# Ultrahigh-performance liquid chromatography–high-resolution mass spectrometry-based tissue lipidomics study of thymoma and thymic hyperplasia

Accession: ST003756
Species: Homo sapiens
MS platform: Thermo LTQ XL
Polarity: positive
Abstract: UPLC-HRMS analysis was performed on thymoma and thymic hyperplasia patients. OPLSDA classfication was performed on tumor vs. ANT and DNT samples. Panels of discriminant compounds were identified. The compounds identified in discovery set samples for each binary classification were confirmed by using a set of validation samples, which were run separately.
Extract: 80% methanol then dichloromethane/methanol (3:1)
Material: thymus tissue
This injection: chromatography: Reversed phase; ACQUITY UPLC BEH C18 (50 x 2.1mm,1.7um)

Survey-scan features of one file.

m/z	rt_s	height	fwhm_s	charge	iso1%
102.127	6	6.0e5	7	-	-
121.122	6	8.8e4	14	-	-
138.055	7	6.2e4	13	-	-
118.086	13	1.0e5	10	-	-
102.127	22	6.3e5	9	-	-
118.086	23	1.0e5	10	-	-
174.160	24	9.2e4	12	-	-
385.351	27	4.7e5	21	1	6
338.342	27	1.0e5	18	1	15
139.050	28	6.9e4	4	-	-
130.159	29	1.7e5	3	1	6
457.437	29	1.2e5	4	1	13
241.204	29	6.4e4	5	2	23
388.256	30	1.0e6	6	1	12
102.128	30	7.8e5	9	-	-
432.281	30	6.2e5	5	1	10
358.202	30	4.6e5	6	1	15
476.307	30	3.0e5	5	1	11
284.208	30	1.4e5	5	1	5
406.330	30	1.2e5	15	1	11
162.113	30	1.0e5	5	-	-
520.333	30	9.7e4	4	1	13
171.149	30	8.1e4	15	-	-
137.046	30	7.5e4	4	-	-
328.234	30	6.9e4	5	-	-
240.181	30	6.5e4	5	-	-
150.113	30	6.2e4	5	-	-
204.124	30	5.8e4	5	-	-
114.066	30	5.2e4	5	-	-
344.229	31	1.3e6	6	1	13
300.203	31	1.1e6	6	1	12
218.212	31	1.1e6	6	1	11
256.177	31	6.2e5	6	1	7
235.181	31	4.3e5	5	1	8
239.150	31	3.1e5	6	1	4
195.123	31	3.0e5	6	1	3
262.239	31	2.8e5	6	1	7
305.158	31	1.9e5	5	1	7
261.132	31	1.8e5	4	1	4
212.150	31	1.7e5	6	1	4
132.102	31	1.7e5	13	-	-
217.105	31	1.2e5	4	-	-
283.176	31	8.9e4	5	-	-
349.184	31	8.6e4	4	1	7
116.070	31	7.3e4	7	-	-
172.134	31	5.1e4	5	-	-
275.213	31	5.0e4	4	-	-
104.107	32	5.7e5	6	1	4
139.050	32	4.6e5	5	1	4
118.086	32	3.9e5	4	-	-
365.158	32	1.4e5	6	1	7
321.132	32	1.2e5	6	-	-
425.136	32	9.4e4	5	-	-
277.106	32	8.3e4	6	-	-
409.184	32	7.0e4	5	1	12
449.350	33	1.2e6	5	1	16
246.244	33	7.8e5	6	1	9
290.270	33	1.9e5	6	1	11
474.285	33	1.3e5	5	1	18
505.410	33	6.2e4	4	1	26
404.208	34	1.2e6	7	1	18
437.194	34	3.7e5	5	1	13
228.197	34	1.6e5	6	1	7
414.216	34	1.2e5	6	-	-
477.379	34	1.1e5	12	-	-
387.181	34	1.1e5	6	1	13
488.300	34	8.7e4	9	1	21
398.241	34	6.7e4	5	-	-
453.169	35	1.8e6	7	1	20
376.260	35	6.0e5	6	1	10
432.272	35	7.8e4	7	-	-
432.209	35	5.9e4	7	1	26
216.160	35	5.3e4	9	-	-
796.583	35	4.9e4	10	1	63
393.287	36	1.9e7	7	1	24
421.319	36	4.1e6	10	1	23
768.542	36	1.9e6	6	1	29
867.374	36	6.3e5	4	1	37
796.567	36	1.1e5	8	1	41
406.353	36	7.1e4	7	1	17
274.258	36	4.6e4	8	1	21
432.239	37	2.3e7	9	1	27
460.270	37	8.6e6	11	1	28
318.301	37	5.7e6	7	1	18
362.327	37	1.3e6	7	1	12
846.444	37	8.1e5	5	1	32
192.139	37	1.3e5	6	1	7
851.396	37	8.3e4	6	1	53
1143.790	37	5.5e4	6	1	81
198.163	37	5.2e4	6	-	-
433.255	37	4.7e4	11	-	-
274.275	37	2.1e7	8	1	18
415.213	37	4.8e6	9	1	23
688.481	37	1.8e6	5	1	25
649.527	37	5.1e5	5	1	29
230.176	37	4.8e5	8	1	5
732.503	37	6.7e4	5	1	36
393.313	37	5.7e4	8	-	-
432.226	38	2.1e5	6	1	27
432.251	38	1.8e5	7	1	24
432.254	38	1.6e5	4	1	26
393.275	38	1.3e5	7	1	25
432.219	38	1.2e5	7	1	29
393.300	38	1.1e5	4	1	28
644.451	38	8.3e4	5	1	31
432.263	38	8.3e4	7	1	26
393.270	38	8.2e4	7	1	41
460.254	38	7.0e4	8	1	24
460.284	38	6.6e4	9	1	34
283.742	38	6.2e4	9	-	-
460.289	38	5.8e4	3	-	-
318.292	38	5.8e4	4	-	-
230.248	39	3.2e5	6	1	7
274.288	39	6.5e4	10	1	25
483.248	39	6.2e4	11	1	34
432.282	39	4.6e4	7	-	-
288.290	40	3.1e5	7	1	10
316.285	40	1.3e5	6	1	12
286.311	40	1.1e5	7	1	18
198.167	40	4.4e4	4	-	-
213.149	41	1.8e5	7	1	6
324.275	42	1.2e6	6	1	14
368.301	42	3.3e5	6	1	11
272.260	42	3.2e5	6	1	7
432.229	42	1.0e5	3	1	27
256.264	42	9.3e4	6	1	13
280.249	43	1.1e6	6	1	12
290.285	43	8.2e5	6	1	18
306.265	43	7.2e5	6	1	13
346.332	43	5.8e5	6	1	14
263.223	43	2.8e5	6	1	9
307.248	43	1.4e5	6	1	11
199.133	43	5.3e4	9	-	-
390.358	43	5.2e4	5	-	-
302.306	44	2.2e6	6	1	18
236.223	44	2.4e5	6	1	6
219.196	44	1.6e5	6	1	5
378.323	45	7.2e5	6	1	14
358.981	45	4.7e5	6	1	4
279.160	46	8.3e5	7	1	14
102.127	46	4.9e5	6	-	-
296.259	46	2.3e5	7	1	10
316.322	46	1.8e5	7	1	9
214.253	46	1.2e5	5	1	6
532.384	46	9.8e4	6	1	25
134.063	46	7.1e4	7	-	-
205.086	46	5.9e4	6	-	-
444.333	46	6.2e5	6	1	14
488.358	46	3.2e5	6	1	12
324.218	46	7.8e4	6	1	10
400.307	47	7.0e5	6	1	17
356.280	47	4.0e5	6	1	12
352.307	48	7.9e5	7	1	16
450.380	48	3.2e5	6	1	12
318.316	48	3.2e5	6	1	16
590.426	48	6.2e4	6	1	30
335.280	48	5.5e4	5	1	11
634.452	48	5.0e4	6	1	23
384.312	48	4.6e4	6	1	16
308.280	49	8.5e5	6	1	16
291.254	49	1.3e5	6	1	8
342.374	49	1.2e5	5	1	13
298.275	49	9.2e4	6	1	10
546.399	49	6.6e4	5	1	20
287.222	49	5.0e4	6	1	9
330.338	50	1.7e6	7	1	21
374.364	50	4.0e5	6	1	13
264.254	50	2.8e5	6	1	7
316.310	50	1.4e5	7	2	34
247.228	50	1.4e5	6	1	7
522.436	50	8.0e4	6	1	17
284.332	50	7.5e4	5	1	9
478.292	50	6.1e4	6	1	14
324.290	50	4.8e4	5	1	14
300.290	50	4.8e4	8	1	11
548.301	51	3.4e5	5	1	21
400.379	51	2.0e5	6	1	14
576.332	51	1.1e5	6	1	21
502.373	51	4.5e4	7	1	25
356.353	52	9.2e5	6	1	21
102.127	52	5.8e5	9	-	-
502.317	52	3.6e5	6	1	14
530.348	52	3.2e5	5	1	20
480.157	52	1.2e5	5	1	11
550.446	52	7.5e4	6	1	23
242.285	53	1.2e6	7	1	16
336.326	53	9.9e4	6	1	10
463.130	53	4.8e4	6	1	22
121.122	54	1.9e5	39	-	-
399.395	54	7.5e4	6	1	13
468.389	54	5.3e4	5	1	17
384.348	55	2.1e6	39	1	26
429.406	55	9.8e5	18	1	23
352.322	55	5.2e5	7	1	20
260.238	55	4.1e5	6	1	16
397.379	55	1.8e5	6	1	12
424.364	55	6.6e4	7	1	15
102.127	56	5.4e5	5	-	-
380.338	56	1.3e5	6	1	9
326.306	56	5.8e4	7	1	12
336.312	57	1.6e5	7	1	10
534.452	57	1.4e5	6	1	19
232.207	57	1.1e5	6	1	6
102.127	58	6.0e5	10	-	-
256.301	58	1.2e5	11	1	10
312.363	58	1.1e5	6	1	14
326.379	59	1.0e5	6	1	14
402.394	59	1.0e5	6	1	11
292.285	59	5.1e4	7	1	12
358.369	60	1.6e6	7	1	22
338.342	60	1.2e5	36	1	14
394.353	60	4.8e4	7	1	10
280.264	61	9.0e5	9	1	18
559.521	61	3.6e5	6	1	27
297.291	61	1.1e5	7	1	13
554.176	61	8.9e4	5	1	22
314.342	62	7.0e4	6	1	12
350.327	62	5.7e4	7	-	-
354.337	63	2.9e5	7	1	14
298.347	63	1.5e5	7	1	14
399.395	63	8.3e4	5	1	13
284.332	64	1.8e5	8	1	14
102.127	65	5.5e5	12	1	6
270.316	67	1.6e6	9	1	19
431.385	67	1.4e5	4	1	9
256.264	68	1.7e5	8	1	10
561.536	68	5.8e4	5	1	21
228.196	69	5.2e5	11	1	12
537.536	69	2.8e5	6	1	20
304.262	70	1.2e5	8	1	13
327.337	70	5.2e4	8	1	15
121.122	71	1.8e5	23	-	-
189.103	71	1.2e5	13	1	7
282.280	72	2.7e6	10	1	20
563.552	72	2.6e6	9	1	39
406.330	72	3.8e5	13	1	17
299.306	72	3.8e5	10	1	15
408.309	72	2.1e5	9	1	11
260.238	72	1.3e5	7	1	11
619.613	72	7.9e4	11	1	34
366.232	72	5.4e4	11	1	15
244.191	73	3.7e5	10	1	10
565.404	75	2.4e5	7	1	32
102.127	77	4.1e5	4	-	-
284.295	77	6.3e4	10	-	-
558.438	81	8.0e5	7	1	40
102.127	81	5.1e5	4	-	-
408.384	81	1.1e5	9	1	17
316.309	81	7.2e4	10	2	34
102.127	82	5.2e5	6	-	-
121.122	84	1.1e5	7	-	-
298.311	85	2.0e5	7	1	17
174.160	86	1.0e5	77	-	-
118.086	86	9.7e4	10	-	-
132.102	86	9.6e4	9	-	-
102.127	88	6.1e5	8	-	-
177.034	90	1.3e5	54	-	-
121.122	92	1.1e5	4	-	-
102.127	93	5.0e5	4	-	-
167.013	93	1.3e5	23	-	-
284.295	95	2.1e5	7	1	16
567.582	95	8.8e4	4	1	22
593.599	97	2.4e5	5	1	31
102.127	98	5.9e5	10	-	-
310.311	98	3.6e5	13	1	18
619.615	98	2.5e5	6	1	33
327.337	98	4.7e4	7	1	12
121.122	99	1.2e5	7	-	-
132.102	99	8.7e4	12	-	-
436.342	101	5.3e4	18	1	21
102.127	102	5.0e5	9	-	-
177.034	102	1.3e5	21	1	4
456.441	102	1.2e5	8	1	17
102.127	104	4.9e5	4	-	-
336.327	105	1.3e5	9	1	14
118.086	106	9.0e4	6	-	-
326.342	107	4.8e4	9	1	13
312.327	108	8.8e4	8	1	11
102.127	109	5.0e5	4	-	-
125.986	112	5.3e4	44	-	-
186.044	113	1.2e5	52	-	-
118.086	114	8.9e4	9	-	-
102.127	115	5.8e5	9	-	-
167.013	117	1.5e5	27	-	-
121.122	118	9.0e4	4	-	-
186.044	122	1.2e5	652	-	-
538.145	122	1.0e5	9	1	26
102.127	124	5.8e5	20	-	-
167.013	125	1.5e5	15	-	-
123.055	126	5.6e4	768	1	4
121.122	127	8.6e4	19	-	-
102.127	130	5.6e5	6	-	-
118.086	131	9.9e4	19	-	-
132.102	131	8.7e4	12	-	-
174.160	132	9.3e4	117	-	-
250.956	133	6.0e4	180	-	-
102.127	137	5.7e5	6	-	-
326.342	137	1.4e5	9	1	14
167.013	138	1.4e5	7	-	-
118.086	141	9.8e4	14	-	-
177.034	142	1.3e5	39	-	-
102.127	146	5.9e5	7	-	-
102.127	148	5.8e5	8	-	-
167.013	148	1.4e5	12	-	-
132.102	148	8.6e4	18	-	-
430.409	149	1.4e5	44	1	6
118.086	149	9.4e4	6	-	-
125.986	152	5.2e4	45	-	-
102.127	157	4.1e5	5	-	-
355.369	157	2.4e5	8	1	18
189.102	157	6.1e4	9	1	5
649.661	157	5.1e4	7	1	37
675.679	158	3.0e6	8	1	50
338.342	158	1.9e6	8	1	24
121.122	159	9.2e4	15	-	-
484.472	160	9.2e4	9	1	15
102.127	161	4.5e5	10	-	-
132.102	161	9.0e4	17	-	-
102.127	167	5.3e5	15	-	-
167.013	167	1.3e5	18	-	-
125.986	168	5.5e4	91	-	-
121.122	175	8.9e4	12	-	-
102.127	176	5.1e5	4	-	-
118.086	179	9.0e4	14	-	-
132.102	179	8.5e4	14	-	-
340.358	180	5.3e4	9	1	12
121.122	185	9.0e4	4	-	-
102.127	187	5.8e5	14	-	-
121.122	190	8.9e4	8	-	-
177.034	191	1.3e5	81	-	-
102.127	193	5.7e5	4	-	-
118.086	194	9.7e4	11	-	-
121.122	195	8.6e4	12	-	-
102.127	199	5.6e5	6	-	-
102.127	201	5.6e5	6	-	-
118.086	202	9.8e4	8	-	-
132.102	213	9.0e4	11	-	-
121.122	214	9.6e4	11	-	-
698.500	218	1.7e5	8	1	33
670.469	218	1.6e5	9	1	31
118.086	218	1.0e5	14	-	-
102.127	224	5.1e5	4	-	-
167.013	225	1.1e5	15	-	-
102.127	226	6.0e5	4	-	-
118.086	227	9.3e4	8	-	-
121.122	229	1.0e5	10	-	-
556.530	231	5.4e4	8	1	22
102.127	233	6.1e5	9	-	-
102.127	238	6.0e5	4	-	-
102.127	240	6.1e5	4	-	-
438.504	244	2.7e5	10	1	25
121.122	247	1.2e5	15	-	-
512.504	248	1.9e6	9	1	37
382.405	249	9.2e4	6	1	16
102.127	250	6.1e5	5	-	-
121.122	250	1.3e5	10	-	-
118.086	254	1.0e5	24	-	-
102.127	255	6.3e5	4	-	-
462.147	256	1.5e5	13	1	16
538.519	256	9.3e4	7	1	24
102.127	257	6.3e5	5	-	-
174.160	257	9.6e4	25	-	-
171.149	257	7.8e4	139	-	-
102.127	260	6.3e5	4	-	-
118.086	260	1.0e5	15	-	-
121.122	261	1.4e5	11	-	-
102.127	262	6.3e5	4	-	-
174.160	267	9.5e4	19	-	-
516.425	269	5.9e4	7	1	20
544.457	269	5.6e4	6	1	21
121.122	272	1.5e5	12	-	-
118.086	276	9.9e4	7	-	-
118.086	280	9.9e4	7	-	-
116.143	280	4.8e4	392	-	-
102.127	281	6.7e5	10	-	-
132.102	281	8.9e4	13	-	-
102.127	284	6.7e5	4	-	-
436.342	285	4.4e4	197	1	20
396.420	286	9.6e4	8	1	15
118.086	288	1.0e5	19	-	-
132.102	288	8.6e4	24	-	-
138.055	291	7.0e4	601	-	-
102.127	292	6.7e5	5	-	-
102.127	294	6.8e5	5	-	-
121.122	295	1.3e5	6	-	-
726.531	299	7.3e4	6	1	35
698.500	300	1.3e5	7	1	28
102.127	301	6.2e5	4	-	-
369.352	302	1.0e5	4	-	-
102.127	305	7.4e5	11	-	-
675.677	305	8.3e4	13	1	34
177.034	306	1.3e5	9	-	-
250.956	306	7.0e4	75	-	-
422.303	306	5.3e4	17	1	15
406.330	307	4.2e5	12	1	18
338.342	307	4.1e5	12	1	20
118.086	307	1.1e5	9	-	-
311.014	307	1.0e5	284	-	-
189.102	307	1.0e5	14	1	7
386.354	308	5.7e4	13	1	4
